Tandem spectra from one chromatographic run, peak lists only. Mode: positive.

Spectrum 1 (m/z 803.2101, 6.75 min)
strong (>30%): 803.2219 117.0878
medium (5-30%): 291.2137 325.2208 748.5145 503.3677 447.2943 137.1004 541.4013 157.1195 195.1474 445.2640 800.1479 108.0877 166.1188 186.1232 215.1382 777.0580 353.2474 633.5162 737.4883 115.0732

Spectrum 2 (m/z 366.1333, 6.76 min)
strong (>30%): 243.0996 293.0460 177.0756 213.9780 304.0002 309.0613 99.1121 117.9517 200.9799 336.8675 137.0497 251.1201 364.1697 209.0748 233.1831 212.8956 364.2190 194.1247 227.1778 245.1064 308.1108 149.1211

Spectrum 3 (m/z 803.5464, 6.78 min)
strong (>30%): 803.5505
medium (5-30%): 117.0861 175.1303 801.9055 467.3135 87.0403 801.7759 680.4556 798.4714 402.9536 345.2318 517.5070 641.4459 680.4242 269.2424 438.7955 306.2032 670.9625 670.1211 146.1063 251.8114 273.1846

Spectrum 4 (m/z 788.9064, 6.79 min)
strong (>30%): 233.1735 117.0871 175.1301 195.1495 157.1214 137.1063 447.2903 186.1236 621.4238 291.2128
medium (5-30%): 166.1291 351.2431 108.0799 159.1347 215.1397 485.3080 99.0760 563.3735 439.9769 244.1667 316.2407 407.2982

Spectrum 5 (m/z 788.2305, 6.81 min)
strong (>30%): 117.0868 166.1256 233.1777 101.0908 737.5040 215.1452
medium (5-30%): 235.1622 253.8519 118.0906 87.0402 195.1464 108.0834 99.0760 317.8960 389.2671 175.1331 376.2656 115.0706 313.1893 331.2243 505.3251 784.8615

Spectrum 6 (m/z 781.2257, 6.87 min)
strong (>30%): 117.0867 175.1320 291.2205
medium (5-30%): 349.2607 108.0836 233.1737 166.1283 157.1215 159.1370 115.0738 87.0396 253.1916 133.0830 176.1373 135.1034 118.0948 657.9890 101.0677 175.1561 253.2197 657.4527 697.5995

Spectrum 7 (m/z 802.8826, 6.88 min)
strong (>30%): 802.8829
medium (5-30%): 137.1027 801.2383 115.0741 117.0878 244.1604 291.2187 233.1826 262.2078 166.1314 365.1419 589.3587 273.2028 100.0851 389.2515 554.8786 380.2597 460.6513 795.9094 155.0746 680.4813 232.1112

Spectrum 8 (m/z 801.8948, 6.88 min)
strong (>30%): 137.1054 175.1300 233.1827 117.0832 416.2470 351.2253 157.1196 233.1312 381.8113 801.9009 186.1208 115.0730 290.1572 699.4799 779.1685 697.5099 358.2624 289.1350 505.3282 193.7731 306.2042 99.0791

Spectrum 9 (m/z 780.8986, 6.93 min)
strong (>30%): 175.1307 166.1255 117.0864 233.1747 99.0757 291.2184 115.0724
medium (5-30%): 137.1035 108.0827 157.1156 101.0931 262.1911 87.0414 541.3959 195.1734 542.4044 224.1732 715.5112 583.8928 484.3735 279.2600 173.1158

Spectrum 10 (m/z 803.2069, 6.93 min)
strong (>30%): 803.2180 117.0868
medium (5-30%): 175.1313 801.5718 233.1752 737.5141 108.0818 273.1847 496.3330 795.5477 438.2878 166.1253 306.2175 801.2239 554.3474 801.6985 496.8284 561.3508 215.1471 328.1738 305.8680 531.3123

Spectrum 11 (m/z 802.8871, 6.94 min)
strong (>30%): 802.8824
medium (5-30%): 117.0873 175.1341 233.1776 157.1215 795.5547 224.1739 234.1744 137.1059 799.6596 262.1920 290.1578 363.9095 796.2380 302.2057 561.3585 525.3502 159.1382 409.2661 503.3119 565.5246
weak (<5%): 176.1256

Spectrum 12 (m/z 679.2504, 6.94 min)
strong (>30%): 365.1367 337.1053
medium (5-30%): 366.1389 338.1100
weak (<5%): 367.1380

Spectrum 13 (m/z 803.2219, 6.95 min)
strong (>30%): 803.2218
medium (5-30%): 175.1318 117.0881 801.5587 195.1473 166.1272 157.1211 796.5417 233.1754 496.3370 525.3507 262.1958 389.2566 438.7834 273.1907 87.0396 425.3159 99.0750 737.5061
weak (<5%): 796.2175 234.1792 325.2152

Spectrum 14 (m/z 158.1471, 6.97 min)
strong (>30%): 115.9589 133.9653
medium (5-30%): 88.0643 148.9648

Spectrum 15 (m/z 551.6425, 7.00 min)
strong (>30%): 298.3465 549.5010 439.2830 426.8039 445.9457 526.0891 337.1370 433.3291 173.0837 237.1083 259.1315 116.0588 149.0595 213.0049 252.2354
medium (5-30%): 509.2902 547.3924 195.0702 169.0885 293.1733 312.1746 314.2442

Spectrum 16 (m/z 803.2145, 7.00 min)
strong (>30%): 803.2166
medium (5-30%): 233.1738 801.5681 291.2231 215.1534 175.1308 117.0857 101.0918 525.3541 99.0768 166.1265 357.2217 176.1335 621.4217 801.2183 739.8453 329.1752 615.4161 325.2155 337.1121 403.2802 244.1675

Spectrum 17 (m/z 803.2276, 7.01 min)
strong (>30%): 803.2195
medium (5-30%): 117.0863 801.2277 175.1297 291.2181 99.0784 409.2662 801.5656 795.5399 166.1253 233.1646 87.0396 407.3097 317.9097 525.8477 499.3532 613.4224 247.8264 796.2761 797.5583 137.1010 184.0594

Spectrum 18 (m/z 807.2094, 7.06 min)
strong (>30%): 803.5509 803.2249 803.8845
medium (5-30%): 804.2316 175.1305 802.8856 807.2015 804.5595 195.1515 382.2702 273.1932 317.8924 233.1796 765.0222 785.0457 176.1400 380.2743 535.0262 681.2671 802.5366
weak (<5%): 357.1309 561.3654

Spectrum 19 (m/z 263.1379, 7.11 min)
strong (>30%): 261.1306
medium (5-30%): 233.9052 258.8813 146.9961 251.9101 210.8827 234.8921 238.8753 246.9046 138.9792 198.9663 178.0523 230.8641 244.8806 253.8995 150.9829 206.1256 252.9182
weak (<5%): 148.1154 180.9704 205.0970 148.9542

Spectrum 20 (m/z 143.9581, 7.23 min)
strong (>30%): 121.9625
medium (5-30%): 114.9530 131.9616 117.9789 132.9589 102.9526 120.9322 92.9436 116.9665 134.9572
weak (<5%): 114.9362 119.9537 126.9596

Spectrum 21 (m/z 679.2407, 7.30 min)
strong (>30%): 365.1359 337.1042
medium (5-30%): 366.1400 338.1084
weak (<5%): 367.1414

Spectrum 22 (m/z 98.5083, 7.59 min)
strong (>30%): 87.0000 96.0045
medium (5-30%): 96.1290 82.9870
weak (<5%): 81.9333

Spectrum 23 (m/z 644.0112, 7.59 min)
strong (>30%): 644.0087
medium (5-30%): 527.9362 582.6208 597.1344 587.3151 622.7570 524.6503 560.7189 465.7750 479.7158 552.1006 567.1867 450.7227 533.1689 556.6627 600.6679 84.9551 334.8461 92.9396 210.9240 487.1707 623.0299

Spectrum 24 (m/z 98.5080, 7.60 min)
strong (>30%): 87.0000 96.0044
weak (<5%): 88.9476 77.9972 90.9428

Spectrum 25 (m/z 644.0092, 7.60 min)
strong (>30%): 644.0098
medium (5-30%): 622.0248 551.7089 480.4518 285.0673 454.3589 589.6576 501.2310 616.6284 467.8050 506.4101 601.7646 409.2007 526.3116 540.6895 553.4092 557.3421 605.6104 381.8008 385.7939 550.7646 571.2540

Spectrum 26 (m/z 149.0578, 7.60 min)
strong (>30%): 149.0553 105.0305
medium (5-30%): 142.9814 123.9643 130.9598 126.9687 131.9275 95.0401 116.9681 117.9427 146.9622 107.9269 78.9939

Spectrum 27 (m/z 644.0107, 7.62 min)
strong (>30%): 644.0100
medium (5-30%): 524.2291 280.9655 591.5178 563.7748 583.8204 551.9041 583.6816 622.5173 487.4276 292.8611 337.0974 394.1920 509.7592 433.0558 523.7729 563.8461 479.0457 485.7286 544.7223 557.7188 613.9813

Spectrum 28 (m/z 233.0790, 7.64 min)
strong (>30%): 233.0789
medium (5-30%): 105.0324 215.0244 177.9881 113.9519 228.2849 97.0974 149.0207 150.9687 209.9788 210.9690 191.9645 131.9739 210.9936 154.9870 167.9353 191.0642 227.9600 164.9891 178.9188 203.9368
weak (<5%): 192.9644

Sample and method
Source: Homo sapiens
Mass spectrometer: maXis
Run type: standard
Study: DrugMetabolism
MassIVE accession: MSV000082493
